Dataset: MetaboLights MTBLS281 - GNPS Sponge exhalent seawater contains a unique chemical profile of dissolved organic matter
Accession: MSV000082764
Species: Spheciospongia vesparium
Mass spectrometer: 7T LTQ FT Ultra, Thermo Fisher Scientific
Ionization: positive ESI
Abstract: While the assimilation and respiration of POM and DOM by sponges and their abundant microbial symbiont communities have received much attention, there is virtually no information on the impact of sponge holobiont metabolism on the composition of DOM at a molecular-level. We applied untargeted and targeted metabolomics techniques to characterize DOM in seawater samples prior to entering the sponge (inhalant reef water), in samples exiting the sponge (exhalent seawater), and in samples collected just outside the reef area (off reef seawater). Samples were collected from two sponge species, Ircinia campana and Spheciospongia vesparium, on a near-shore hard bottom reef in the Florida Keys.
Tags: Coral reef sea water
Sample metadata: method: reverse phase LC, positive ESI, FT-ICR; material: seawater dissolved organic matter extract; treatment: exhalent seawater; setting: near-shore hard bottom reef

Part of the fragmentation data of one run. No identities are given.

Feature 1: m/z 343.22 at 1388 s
325.1654	100
324.2463	85
289.1773	28
288.2610	24
175.0699	12
211.0827	7
176.0799	6
307.3229	3
326.2110	3
168.9909	2
287.1238	2
212.1664	2
227.0523	2

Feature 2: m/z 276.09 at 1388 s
258.0223	100
257.2155	49
259.1586	30
234.1609	26
231.9110	21
230.2108	20
203.2499	19
240.1982	19
260.1782	18
220.1305	17
185.8935	17
190.1399	14
204.2433	12
247.1633	11
160.9977	10
202.0625	10
134.8797	9
217.0694	8
214.0698	8
168.2170	8
237.1562	7
248.1104	7
233.2921	7
218.2634	7
200.0607	6
138.0122	6
115.9170	6
193.0644	6
134.1169	6
189.2316	6
163.1604	5
146.1053	5
179.0349	5
245.0636	4
205.1483	4
181.1676	4

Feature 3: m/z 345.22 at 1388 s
327.1458	100
326.1659	87
175.1063	19
289.2998	18
288.2146	17
176.1937	5
217.1772	5
328.1577	4
309.2493	4
213.2090	4
133.0654	3
119.0385	3
317.1498	2
211.0302	2
313.2486	2
290.1270	2

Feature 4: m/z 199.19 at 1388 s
181.0496	100
157.0242	16
139.0177	9
152.9485	9
82.0628	8
122.0814	8
84.1114	6
82.9530	6
170.8702	5
111.0722	5
143.1525	4
140.0881	4
136.0058	4
94.0527	4
97.0704	3
162.9991	3
146.1642	3
78.9830	3
144.9214	3
92.9651	3
109.9781	3
86.1141	2
181.8263	2

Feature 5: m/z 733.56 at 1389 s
715.2706	100
653.6485	24
688.8969	22
720.8954	14
617.2798	14
687.9883	13
687.3261	11
695.3959	11
566.9650	9
556.4686	9
683.2831	8
575.4550	8
369.3293	7
570.9048	7
697.3235	6
661.0372	6
277.3058	6
669.4116	6
447.1953	5
453.1920	5
716.7040	5
667.3784	4
655.5264	4
675.0284	4
593.3802	4
220.1264	4
359.2934	3
719.1168	2

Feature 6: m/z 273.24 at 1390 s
255.0354	100
245.2039	36
231.1349	22
213.1707	16
227.1260	15
214.2017	11
228.1849	10
173.1105	9
177.1172	8
237.0968	5
192.1250	5
241.2127	5
215.1481	5
217.1756	4
255.9079	4
153.1476	4
199.0577	4
136.0194	4
144.9297	4
197.0505	3
139.0626	3
207.1242	3
202.1482	3
149.0699	3
252.8083	3
233.0554	3
193.9462	2
205.0589	2
142.0699	2
204.0734	2
230.1801	2
257.1827	2
218.2140	2

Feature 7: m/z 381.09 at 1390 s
363.1033	100
362.2568	22
335.0739	12
321.2884	10
363.9700	10
306.3337	9
323.1796	9
344.9657	9
343.1664	7
349.1653	7
335.6763	6
254.0265	6
339.0822	6
345.8211	5
327.1746	5
188.2091	5
353.2399	5
264.0748	5
244.1867	4
299.1310	4
253.1877	4
259.1599	4
348.3110	4
324.9243	3
158.1839	3
234.0028	3
305.3187	3
320.2529	3
289.2856	3
251.2204	3
211.0354	3
256.7412	3
199.0625	3
290.8712	3
331.3655	2
218.0885	2

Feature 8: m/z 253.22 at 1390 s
235.0700	100
197.0983	24
217.1189	19
236.1366	12
212.0333	12
209.1087	10
179.1058	9
211.1042	8
193.1726	7
176.9499	6
210.0542	5
161.1284	5
151.0772	5
224.9886	5
157.1177	4
195.0558	4
127.0794	4
157.9685	4
215.2272	3
121.0413	3
237.9188	3
202.9751	3
180.8842	3
175.1666	3
171.0975	3
161.9147	3
104.9581	3
149.8924	2
125.1017	2
179.9268	2
207.9790	2

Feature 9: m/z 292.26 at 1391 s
219.1014	100
274.2411	39
235.8628	16
275.1275	15
264.2320	9
247.0892	7
246.1143	6
250.0334	6
270.9603	6
166.1311	4
265.2924	4
220.0585	4
218.0750	4
130.1416	4
278.1436	4
232.1602	4
260.1584	3
140.0298	3
251.0513	3
221.0021	3
228.2610	3
236.7566	3
152.0353	2
235.0216	2
260.9973	2
242.2632	2
247.9680	2
192.1070	2
214.9790	2

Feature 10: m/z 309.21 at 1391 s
291.1448	100
253.0565	86
221.1272	44
276.9710	29
231.1321	14
263.0018	14
248.9762	11
251.1574	9
221.9047	8
282.2490	8
273.0081	8
193.1115	7
207.0667	6
264.3190	6
203.0474	6
267.1116	5
161.0847	5
290.2985	5
143.0596	5
223.2765	5
265.1454	4
292.1928	4
281.1366	4
269.1720	4
199.2238	4
186.1089	3
248.1718	3
200.1591	3
177.0779	3
240.9945	3
217.1706	3
266.0295	3
255.0343	3
235.1338	3
185.1220	2
250.1353	2

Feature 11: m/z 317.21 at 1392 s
299.0946	100
271.1813	11
281.0801	9
253.2086	6
174.9477	4
289.2017	4
257.2334	3
261.2227	3
239.1597	3
229.2157	3
300.2807	3
211.0257	3
220.2601	3
220.9219	3
148.9939	3

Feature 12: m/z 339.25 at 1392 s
321.0932	100
303.2986	25
293.0656	20
324.2180	19
321.9424	15
307.3765	11
279.0117	10
280.1356	9
311.1207	8
297.0781	8
335.2815	8
281.3250	7
247.0931	7
312.1700	6
275.1624	6
329.7295	5
176.8978	5
271.0438	4
298.1840	4
295.1230	4
260.9609	4
209.9912	3
320.1785	3
330.2362	3
181.0802	3
199.0531	3
210.8568	3
263.2707	3
296.3630	3
229.1122	3
283.1389	2
239.2767	2
262.0289	2
145.0109	2
213.1666	2
286.1955	2

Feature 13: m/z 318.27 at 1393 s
300.0665	100
272.2318	15
282.1434	11
300.9975	10
254.1754	8
277.1332	5
258.9720	5
290.2244	5
262.0719	4
157.2052	4
195.1077	4
261.1120	4
257.1572	4
286.3095	4
189.9366	4
276.2634	4
187.1487	4
273.0350	3
236.2017	3
166.8183	3
189.1717	3
220.1493	3
168.1765	2
175.0767	2
258.1289	2
229.1532	2
246.2752	2

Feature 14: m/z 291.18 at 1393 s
273.0535	100
234.9661	74
245.2196	24
179.0068	23
249.1680	22
231.2096	16
247.2971	13
274.2204	12
263.1454	12
259.2305	12
255.1465	10
232.9835	9
217.0163	9
227.1887	5
249.9829	5
151.0664	5
218.1736	5
232.1158	5
237.0468	4
189.1637	4
234.2179	4
132.8386	4
192.1836	4
203.1523	4
204.0871	3
149.0799	3
135.1420	3
163.0668	3
248.0813	3
175.0894	2
140.1360	2
173.1660	2
104.8650	2
282.7560	2

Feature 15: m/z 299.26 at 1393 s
281.1346	100
253.1425	86
271.2265	20
257.2156	11
282.0376	11
217.0707	9
235.2605	8
239.1800	7
263.1484	6
283.2739	6
210.9859	6
237.1113	5
255.0867	5
272.1872	5
266.9796	4
224.9901	4
125.0924	4
240.1618	4
270.0638	4
201.0953	4
165.0119	3
258.2928	3
290.7816	3
221.0288	3
214.8851	3
197.0664	3
279.1228	3
282.7216	2
176.0032	2
199.1537	2
269.1977	2
284.2081	2
232.0714	2

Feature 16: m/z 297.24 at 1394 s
279.1223	100
280.0224	26
261.1075	15
251.0350	11
269.1103	6
237.0824	5
241.0963	5
253.9697	4
233.1441	4
183.1915	4
239.1525	3
194.8787	3
278.0090	3
215.1145	3
108.8924	3
165.2077	2
167.1390	2
213.2462	2
252.2278	2

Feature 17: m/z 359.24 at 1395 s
341.1797	100
327.1454	32
323.1514	20
315.1402	20
340.1555	15
341.8853	13
314.2513	11
241.1816	11
131.9751	9
313.2931	9
336.8593	8
299.1754	8
331.0186	8
275.0029	7
344.1585	7
298.1936	6
251.0093	6
232.0443	6
295.1148	6
301.2586	6
269.9940	5
286.9987	5
321.3401	5
208.0662	5
135.1068	4
276.0745	4
316.3862	4
253.8097	4
216.1434	4
272.8200	4
249.1759	4
269.1981	4
223.8790	3
277.0680	3
190.1407	3
191.0793	3

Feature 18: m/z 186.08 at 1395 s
168.0078	100
144.0227	34
125.8749	24
138.0118	10
145.0607	8
140.0118	6
109.0488	5
113.9669	4
126.8948	4
59.8988	3
124.1203	3
168.9057	2
118.1081	2

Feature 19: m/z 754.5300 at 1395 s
695.3222	100
735.9328	31
727.2664	19
726.6034	14
736.4738	10
571.3653	10
455.7594	9
626.0604	9
724.5092	7
711.2862	7
710.4878	6
434.3340	6
351.2250	6
528.3494	6
453.1696	6
549.4252	6
482.4859	5
495.3992	5
708.8340	4
635.0309	4
674.1192	4
552.5287	3
589.4640	3
638.1421	3
414.2198	3
313.1328	2

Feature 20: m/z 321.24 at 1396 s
303.1315	100
285.2496	14
275.2007	12
304.0703	10
263.3279	8
293.1786	7
277.1680	6
279.1177	6
259.1822	6
289.0046	5
249.9979	5
312.2362	4
219.0707	3
257.0943	3
237.2731	3
220.8448	3
243.2003	3
205.0270	3
272.0221	3
174.9995	3
235.2729	2
247.1084	2

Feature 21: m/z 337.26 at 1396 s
318.9964	100
309.1946	15
301.1858	13
291.2253	10
277.9977	8
235.1161	7
243.0617	7
292.9269	7
292.0563	6
249.2009	5
277.2637	5
213.1296	5
221.0954	5
267.1618	4
224.8882	4
273.1617	4
195.1679	4
304.7555	3
320.0952	3
261.0819	3
209.0043	3
228.2560	3
268.1572	3
211.2153	3
120.9468	3
305.3085	2
216.0515	2
198.2189	2
233.0119	2
281.0697	2
181.0678	2
177.0349	2
190.9318	2

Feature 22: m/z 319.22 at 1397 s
301.1546	100
273.1639	15
291.1524	9
302.1071	9
275.1598	8
283.1653	6
240.9661	6
227.1677	4
287.1694	4
281.3167	3
159.0941	3
205.1864	3
260.0919	3
217.1829	3
257.2830	3
261.0315	3
175.1536	2
248.0701	2
277.0682	2

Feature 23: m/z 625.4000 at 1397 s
607.1434	100
582.3070	38
581.3785	30
578.3486	21
513.6674	19
567.3706	16
608.5379	16
482.7683	16
607.9951	15
261.2477	14
497.8542	14
331.2511	14
329.9836	12
598.5722	12
263.0023	10
371.2333	10
279.2832	10
303.1994	10
497.2587	10
549.9051	9
355.1186	9
588.9807	9
590.3666	9
271.1098	9
391.0786	8
493.5848	8
440.1951	8
333.2589	7
317.0896	7
533.5036	6
243.2785	6
554.4420	6
479.4417	6
579.1246	5
375.2469	5
435.9584	5

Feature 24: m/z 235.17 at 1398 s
178.9997	100
217.2026	24
207.0958	4
193.2404	4
188.9682	4
123.1264	4
175.0444	3
218.2354	3
192.1893	2
198.9982	2

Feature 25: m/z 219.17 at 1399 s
201.0248	100
203.1004	92
191.0897	52
177.0127	48
163.0473	37
135.0451	36
161.1018	32
148.9831	31
147.1230	28
159.1846	26
173.0919	22
174.9411	18
202.1917	18
121.0473	18
145.0707	16
107.0533	15
177.9617	11
123.0708	10
137.0383	9
94.9466	9
127.1115	7
143.0513	5
187.0501	5
183.1259	5
109.0055	5
151.0424	4
188.9747	4
165.0289	4
136.0182	3
203.8371	3
97.0503	3
160.0344	3
119.8976	3
169.0674	3
132.9449	2

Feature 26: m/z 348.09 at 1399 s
220.1261	100
219.1159	53
330.2263	36
329.2023	22
202.0941	19
148.0193	12
214.1553	10
147.1150	10
135.0149	7
221.2019	6
287.1725	6
316.1388	5
320.2975	5
162.1178	4
163.0894	4
214.9520	4
203.2499	4
149.9778	4
159.1422	4
149.0930	4
331.0781	4
223.2278	4
161.1199	3
201.2054	3
304.1913	3
265.0572	3
311.3215	3
256.3108	3
302.2679	2
321.3995	2
333.2857	2
123.0157	2
187.1624	2
270.1187	2
119.1409	2
319.2050	2

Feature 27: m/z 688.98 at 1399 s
670.8096	100
670.0963	60
645.5309	24
601.5662	18
671.4675	17
607.4481	16
369.0444	15
561.1301	11
641.4255	11
426.7799	10
384.9842	9
349.3054	9
589.2357	9
631.3624	8
672.1998	7
652.0917	7
357.3630	7
616.2245	7
431.2000	7
556.0106	6
489.2937	6
642.2081	6
653.3964	6
429.3749	5
643.3170	5
472.8271	5
552.5901	5
318.1173	5
417.1603	5
509.1996	4
442.2060	4
336.8895	3
626.1971	3
544.9675	3
570.2254	3
564.7249	3

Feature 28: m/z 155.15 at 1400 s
72.9300	100
136.9003	24
113.8864	12
113.0337	6
109.1047	6
127.1354	4
71.0465	2

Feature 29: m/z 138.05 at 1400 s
95.9826	100
96.9038	40
110.0855	34
120.0071	27
121.1177	24
68.9608	18
82.0352	11
95.0310	7
109.1194	6

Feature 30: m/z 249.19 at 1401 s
193.0925	100
231.0003	24
189.1419	5
203.1723	5
136.9481	4
213.0780	4
190.0766	3
206.9738	3
220.9985	2
205.1480	2

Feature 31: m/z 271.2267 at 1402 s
253.1236	100
235.1088	61
197.1596	8
243.0714	7
254.0656	6
225.1691	6
211.0681	5
215.0195	4
151.0590	4
227.0431	4
157.0206	3
169.0103	3
163.1290	3
128.0796	2
189.0506	2
229.2408	2
186.7751	2
239.1934	2
183.1462	2
165.1155	2
201.1106	2

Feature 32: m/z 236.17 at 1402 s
180.0511	100
179.1488	42
218.1472	41
194.1010	13
219.1493	12
208.2077	11
190.0549	7
122.9235	5
166.1191	4
178.2086	4
150.0806	4
190.9617	3
151.0627	3
207.1161	3
160.0856	2
220.2215	2
192.0666	2
164.1272	2

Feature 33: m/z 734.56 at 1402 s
716.5082	100
717.0446	83
653.3012	53
704.3165	39
672.2227	32
617.7224	30
699.1432	24
635.9005	23
529.2494	21
675.2666	19
630.1353	18
486.4793	17
688.5076	16
453.1784	15
702.0015	14
715.4536	14
697.9481	13
670.9590	13
644.2805	12
689.5659	11
540.1306	10
588.1985	8
347.2052	6
376.7156	6
456.1324	6

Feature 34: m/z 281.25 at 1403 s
263.1128	100
245.1202	18
193.0341	9
235.0796	8
281.2473	7
220.9783	6
239.1398	6
253.1192	5
249.1554	5
223.0931	5
264.2400	5
225.1157	5
197.0570	4
167.0748	4
195.1172	4
157.1823	4
211.2025	4
254.2666	4
169.0637	3
179.0764	3
125.0844	3
189.0662	3
226.0477	3
139.0018	3
134.0590	3
165.2009	2
199.2272	2
135.0630	2
237.1023	2
203.0277	2
111.1141	2

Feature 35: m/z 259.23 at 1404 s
241.0743	100
217.1065	30
241.9556	29
215.1563	15
201.0674	13
218.1748	12
229.1276	12
200.1728	10
213.1187	10
214.0899	9
147.1205	9
230.9821	8
223.0833	8
181.1915	8
231.9621	8
215.9690	7
135.0687	6
212.2432	5
149.9828	5
148.1367	5
227.1739	5
230.0789	4
188.1248	4
203.1485	4
158.9880	4
244.2336	4
171.1271	3
152.0084	3
183.2345	3
160.1703	3
188.9719	3
170.0362	3
106.8666	3
174.0250	2
125.9692	2
161.1446	2

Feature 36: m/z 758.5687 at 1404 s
740.2306	100
741.1501	60
534.2338	29
715.4177	25
342.0492	24
508.4120	24
584.9987	21
281.0095	19
694.1298	18
701.1105	17
677.4804	15
223.9506	14
565.9478	13
515.2869	11
379.1222	11
722.1160	10
426.2815	9
366.2831	8
567.5303	7
446.4550	7
678.1266	6
614.5319	6
590.9490	5
644.9484	5
638.7500	3
391.9167	2

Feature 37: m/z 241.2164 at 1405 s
209.1235	100
191.1622	41
223.0530	17
159.1734	5
108.9159	5
185.0897	5
170.9881	4
199.1986	4
195.1036	4
157.0887	4
205.0451	4
143.1765	3
135.0405	3
141.0554	2
213.1475	2
139.1056	2

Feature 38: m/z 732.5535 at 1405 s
714.6819	100
436.4732	21
696.5117	17
605.0497	13
701.5308	12
688.0514	12
678.3883	12
566.8139	11
389.2549	10
664.2678	9
686.5658	8
673.5356	6
600.1734	6
476.1226	5
672.0262	4
628.3608	4
674.8941	3
653.0438	3
665.1124	2

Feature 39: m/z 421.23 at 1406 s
321.1349	100
403.0941	18
146.8195	14
221.1031	5
202.9177	4
322.1580	4
404.0773	3

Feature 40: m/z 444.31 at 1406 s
399.0492	100
427.1013	28
426.1862	28
407.7987	8
430.1339	6
409.6835	3
383.2341	3
416.2393	3
412.1942	3
390.1438	2
434.2422	2
366.0662	2
303.2762	2
435.3216	2
380.4121	2
391.1011	2
